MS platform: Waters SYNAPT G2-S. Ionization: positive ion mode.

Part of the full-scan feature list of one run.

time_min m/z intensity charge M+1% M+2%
20.38 605.048 9.1e2 - - -
20.39 761.202 2.1e3 - - -
20.42 448.040 1.2e3 - - -
20.42 78.983 8.9e2 - - -
20.48 538.156 9.0e2 - - -
20.50 834.222 2.4e3 1 43 -
20.62 214.248 1.5e3 - - -
20.65 762.200 1.1e3 - - -
20.71 160.046 1.4e3 - - -
20.73 538.151 1.2e3 - - -
20.73 1169.312 1.1e3 - - -
20.75 1056.269 1.5e3 - - -
20.77 499.045 1.9e3 - - -
20.77 688.184 1.1e3 - - -
20.78 1021.282 2.3e3 - - -
20.79 687.186 2.6e3 - - -
20.79 761.203 2.3e3 - - -
20.79 1096.298 1.7e3 - - -
20.79 950.262 1.6e3 - - -
20.79 835.219 1.6e3 - - -
20.82 980.255 2.3e3 - - -
20.82 799.230 1.3e3 - - -
20.84 876.246 1.6e3 - - -
20.90 1130.303 9.8e2 - - -
20.96 1130.288 1.5e3 - - -
20.96 909.229 9.1e2 - - -
20.98 135.008 1.5e3 - - -
21.00 980.266 9.9e2 - - -
21.00 688.184 1.1e3 1 42 -
21.05 1025.279 1.0e3 - - -
21.10 1023.281 2.4e3 1 62 16
21.10 799.227 1.2e3 1 48 -
21.10 909.242 1.1e3 - - -
21.10 762.202 1.1e3 1 41 -
21.10 1169.314 1.0e3 - - -
21.10 983.255 1.2e3 - - -
21.10 448.041 1.0e3 - - -
21.11 1054.272 2.0e3 - - -
21.18 982.261 1.8e3 - - -
21.21 688.184 1.1e3 1 43 -
21.27 983.257 1.2e3 - - -
21.35 1169.320 9.1e2 - - -
21.35 1130.288 1.4e3 - - -
21.35 614.166 1.0e3 - - -
21.41 1023.287 1.8e3 - - -
21.45 78.983 9.7e2 - - -
21.47 801.228 9.9e2 - - -
21.47 1058.272 8.9e2 - - -
21.51 983.252 1.3e3 1 48 -
21.51 446.046 1.1e3 - - -
21.56 1056.272 1.9e3 - - -
21.56 131.013 1.4e3 - - -
21.56 236.057 1.2e3 - - -
21.56 240.263 1.0e3 - - -
21.57 261.055 9.6e2 - - -
21.64 1169.313 1.1e3 - - -
21.68 799.229 1.5e3 - - -
21.69 1130.295 1.2e3 - - -
21.69 1171.313 1.2e3 1 87 -
21.73 836.216 9.3e2 - - -
21.79 1129.296 1.2e3 - - -
21.79 1170.314 1.2e3 - - -
21.79 1054.271 1.8e3 - - -
21.95 160.043 1.2e3 1 14 -
21.96 1023.279 2.3e3 - - -
21.96 908.237 2.4e3 1 55 -
21.96 614.166 9.0e2 - - -
21.97 799.229 1.5e3 1 51 -
21.97 284.322 1.1e3 - - -
21.97 1169.313 9.5e2 - - -
22.03 1171.312 1.1e3 - - -
22.04 874.247 2.9e3 - - -
22.04 160.046 1.6e3 - - -
22.04 801.227 9.5e2 - - -
22.05 950.262 1.6e3 - - -
22.05 1057.277 9.9e2 - - -
22.05 1095.296 2.1e3 - - -
22.11 1129.296 9.8e2 - - -
22.14 835.219 1.4e3 - - -
22.22 1025.278 1.1e3 - - -
22.25 537.153 2.1e3 - - -
22.26 1169.314 1.2e3 - - -
22.27 688.183 9.6e2 - - -
22.37 497.048 1.2e3 - - -
22.37 1172.320 1.0e3 - - -
22.37 801.231 9.1e2 - - -
22.37 1057.280 9.0e2 - - -
22.39 538.150 1.3e3 - - -
22.43 909.244 1.1e3 - - -
22.44 116.998 1.4e3 - - -
22.44 1128.298 1.1e3 - - -
22.49 1054.271 2.1e3 - - -
22.49 876.245 1.6e3 1 44 -
22.50 1096.299 1.8e3 - - -
22.50 800.230 1.2e3 - - -
22.50 1098.295 1.1e3 - - -
22.51 448.041 9.9e2 - - -
22.65 1097.304 1.2e3 - - -
22.66 688.183 1.2e3 - - -
22.71 1128.288 1.3e3 1 108 -
22.71 983.260 1.0e3 - - -
22.72 761.202 2.2e3 - - -
22.78 801.227 9.0e2 - - -
22.78 1023.279 2.4e3 1 36 -
22.78 1054.280 1.2e3 - - -
22.78 1131.288 9.8e2 - - -
22.79 982.264 1.1e3 - - -
22.89 1171.313 1.2e3 - - -
22.91 949.249 1.3e3 - - -
22.96 1056.275 1.3e3 - - -
22.97 1024.279 1.5e3 - - -
22.97 1057.270 1.2e3 1 36 39
22.98 1097.304 1.1e3 - - -
23.02 131.013 1.0e3 - - -
23.02 984.250 8.9e2 - - -
23.13 1057.269 1.1e3 - - -
23.14 762.199 1.1e3 - - -
23.14 1169.313 9.5e2 - - -
23.18 983.243 9.3e2 - - -
23.21 800.228 1.1e3 - - -
23.21 1129.281 9.7e2 - - -
23.21 1098.304 9.6e2 - - -
23.38 875.249 2.0e3 - - -
23.45 801.227 9.0e2 - - -
23.49 876.239 1.0e3 - - -
23.54 1169.314 9.3e2 - - -
23.55 1172.310 1.1e3 1 22 28
23.61 1097.296 1.6e3 - - -
23.61 515.526 1.3e3 - - -
23.61 1128.289 1.2e3 1 95 -
23.62 1130.289 1.5e3 1 56 30
23.62 160.046 1.2e3 - - -
23.65 1057.269 1.0e3 1 55 36
23.69 688.184 1.3e3 - - -
23.71 1023.287 1.5e3 - - -
23.82 799.232 1.4e3 - - -
23.86 1057.269 1.1e3 - - -
23.87 116.998 1.0e3 - - -
23.92 909.235 1.2e3 - - -
23.92 1130.283 1.0e3 - - -
23.95 499.045 1.3e3 - - -
24.00 981.255 2.2e3 - - -
24.14 1130.287 1.2e3 1 53 38
24.18 1171.314 1.1e3 1 71 -
24.35 950.268 1.3e3 - - -
24.35 1131.288 1.1e3 - - -
24.37 1097.307 1.2e3 - - -
24.37 236.055 9.8e2 - - -
24.38 1058.270 9.1e2 - - -
24.38 1055.278 1.5e3 1 65 -
24.47 762.200 1.1e3 - - -
24.49 1169.312 1.3e3 - - -
24.49 909.232 1.2e3 - - -
24.56 982.259 1.6e3 - - -
24.66 762.206 9.1e2 - - -
24.70 1171.316 1.2e3 - - -
24.74 1130.292 1.2e3 - - -
24.80 1024.274 1.1e3 - - -
24.82 876.243 1.1e3 - - -
24.86 1023.279 1.9e3 - - -
